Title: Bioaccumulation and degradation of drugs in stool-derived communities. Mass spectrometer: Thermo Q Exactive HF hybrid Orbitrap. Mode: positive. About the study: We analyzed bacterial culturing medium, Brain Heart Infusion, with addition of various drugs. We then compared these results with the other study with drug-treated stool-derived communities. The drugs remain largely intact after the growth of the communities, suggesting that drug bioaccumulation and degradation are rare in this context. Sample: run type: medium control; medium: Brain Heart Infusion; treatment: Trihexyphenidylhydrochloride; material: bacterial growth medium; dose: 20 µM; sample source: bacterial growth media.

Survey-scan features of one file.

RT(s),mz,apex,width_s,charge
181,287.6726,3.9e5,2,-
181,341.1570,3.2e5,2,-
182,397.2560,4.7e6,3,1
182,387.7126,2.4e6,2,2
182,199.1316,2.1e6,3,2
182,201.6449,1.7e6,3,-
182,205.1184,1.5e6,2,-
182,404.2272,1.3e6,3,2
182,271.1039,1.2e6,3,-
182,551.2311,1.2e6,2,1
182,332.1929,9.7e5,4,-
182,377.2031,9.6e5,3,-
182,414.2168,8.2e5,4,2
182,360.1988,7.7e5,4,2
182,489.1148,6.9e5,2,-
182,402.2825,6.6e5,3,-
182,618.3093,6.1e5,2,-
182,315.6879,5.2e5,3,-
182,298.6853,5.0e5,2,-
182,206.1270,3.6e5,3,-
182,591.2941,4.0e6,2,2
182,290.1460,3.6e6,2,-
182,289.1620,3.4e6,2,1
182,325.1476,1.5e6,2,2
182,335.1926,1.2e6,2,-
182,295.1503,1.2e6,3,1
182,376.2192,1.1e6,4,-
182,380.2030,1.1e6,4,1
182,526.7731,1.0e6,2,2
182,213.2075,8.6e5,5,-
182,383.2404,6.9e5,4,-
182,272.6821,4.6e5,4,-
182,294.6764,4.3e5,4,-
182,433.2403,4.3e5,2,-
182,307.2053,4.3e5,2,-
182,286.6849,4.2e5,3,2
182,309.6944,4.2e5,2,-
182,390.2103,4.2e5,3,-
182,292.1634,4.0e5,2,-
182,411.2458,3.5e5,2,-
182,238.1551,3.4e5,3,-
182,325.1665,3.3e5,2,-
182,404.2141,4.3e6,2,1
182,517.3347,3.0e6,2,1
182,518.2654,2.3e6,2,2
182,374.2764,1.3e6,2,-
182,237.1635,1.1e6,3,-
182,252.1629,8.6e5,2,2
182,432.2201,7.6e5,2,1
182,391.1936,6.8e5,2,-
182,319.1727,4.9e5,2,-
182,366.2125,4.7e5,2,-
182,476.7110,4.3e5,2,2
182,347.1678,3.9e5,2,-
182,280.6805,3.8e5,3,-
182,258.6790,3.4e5,4,-
183,146.1652,2.3e6,3,-
183,362.2036,1.9e6,2,-
183,266.1661,1.6e6,3,2
183,363.1876,1.3e6,3,1
183,187.6418,9.4e5,3,2
183,252.1692,6.4e5,4,-
183,623.2158,5.5e5,3,1
183,419.2135,3.7e5,3,-
183,230.1558,3.3e5,2,-
183,351.7168,3.3e5,2,-
183,390.1984,1.4e6,3,-
183,173.1342,8.9e5,3,-
183,238.1657,7.7e5,3,-
183,391.1818,6.8e5,2,-
183,551.1950,5.2e5,3,-
183,410.2134,5.0e5,3,-
183,401.2632,4.6e5,3,2
183,265.6744,4.5e5,4,-
183,518.2468,4.3e5,2,-
183,475.3243,4.0e5,2,-
183,388.7125,3.7e5,3,-
184,349.1722,2.2e6,2,1
184,259.6274,1.6e6,3,2
184,377.1669,6.4e5,3,-
184,401.8954,6.1e5,3,3
184,300.1976,5.5e5,3,2
184,515.2633,5.4e5,4,2
184,308.1585,4.0e5,3,-
184,370.1906,3.4e5,2,-
184,257.6712,3.3e5,2,-
184,243.1509,3.3e5,3,-
184,293.1358,3.2e5,3,-
184,491.7884,2.3e6,3,2
184,328.1943,8.1e5,3,3
184,200.6371,6.8e5,3,-
184,587.3102,5.8e5,3,-
184,475.7389,3.9e5,3,-
184,236.1557,3.7e5,2,-
184,301.6847,3.5e5,5,-
184,151.0354,1.1e6,4,1
184,420.7145,7.5e5,3,2
184,156.5927,5.3e5,3,-
184,178.0711,3.6e5,3,-
184,373.1776,3.6e5,3,-
185,380.2170,8.0e5,3,2
185,187.6292,7.6e5,3,-
185,142.5896,7.3e5,3,-
185,201.6323,4.9e5,3,-
185,261.0372,4.3e5,2,-
185,118.0654,1.3e6,4,-
185,173.6262,4.1e5,3,-
186,166.1137,1.3e6,3,-
186,352.1175,9.7e5,2,-
186,152.1106,7.7e5,3,-
186,346.2451,5.9e5,3,1
186,477.7725,4.6e5,3,2
186,374.2512,3.9e5,4,-
186,216.6319,3.8e5,3,-
186,143.5974,3.6e5,3,-
186,202.6345,3.6e5,3,-
186,303.2140,2.3e6,3,1
186,312.1779,5.0e5,7,-
187,275.2079,3.5e6,3,1
187,266.6581,1.4e6,3,2
187,412.2303,4.8e5,3,1
187,376.2557,3.4e5,3,-
187,332.2294,3.2e5,3,-
187,216.1399,3.2e5,4,-
187,532.3088,4.8e5,3,1
187,362.2399,3.6e5,3,-
187,118.0653,1.4e6,3,-
188,357.6934,8.5e5,4,2
188,90.0553,3.0e6,3,-
189,380.2349,8.1e5,3,2
189,322.1748,5.0e5,6,2
189,426.2228,2.0e6,3,2
190,284.4843,5.8e5,3,3
190,390.7042,2.3e6,4,2
190,81.0174,9.6e5,38,-
190,260.8053,6.2e5,4,3
190,308.2179,3.5e5,11,-
191,146.1652,4.9e6,3,-
192,90.0553,3.6e6,5,-
195,90.0553,4.2e6,2,-
196,129.1387,5.0e5,14,-
196,203.2230,4.4e5,8,1
197,90.0553,3.7e6,2,-
197,242.9825,4.2e5,25,-
198,72.0813,2.3e6,8,-
198,167.0128,7.6e5,17,-
198,214.1002,3.6e5,10,-
198,125.9864,9.9e5,15,-
198,159.9692,5.8e5,30,-
198,90.0553,3.8e6,2,-
198,81.0174,1.2e6,9,-
200,118.0653,2.4e6,23,-
200,214.0801,4.3e5,5,-
200,74.0969,1.5e6,5,-
200,95.0495,6.8e5,20,-
200,113.9639,4.8e5,32,-
201,90.0553,3.8e6,1,-
202,72.0812,1.8e6,2,-
202,214.1010,4.0e5,12,-
203,217.0886,3.2e5,26,-
203,90.0553,3.6e6,3,-
203,81.0174,1.3e6,5,-
205,72.0813,2.0e6,8,-
206,81.0174,1.2e6,7,-
207,144.0656,3.3e5,30,-
211,72.0814,1.8e6,3,-
212,118.0653,2.0e6,4,-
213,72.0813,1.9e6,4,-
214,60.0449,1.6e6,6,-
216,90.0553,3.4e6,8,-
216,72.0813,1.8e6,1,-
216,88.1124,7.5e5,28,-
218,214.0943,6.3e5,5,-
218,537.5356,4.0e5,8,1
218,60.0449,1.8e6,3,-
221,90.0553,3.1e6,5,-
221,72.0813,2.0e6,5,-
222,60.0449,1.9e6,4,-
224,60.0449,2.2e6,2,-
227,84.0814,8.9e5,3,-
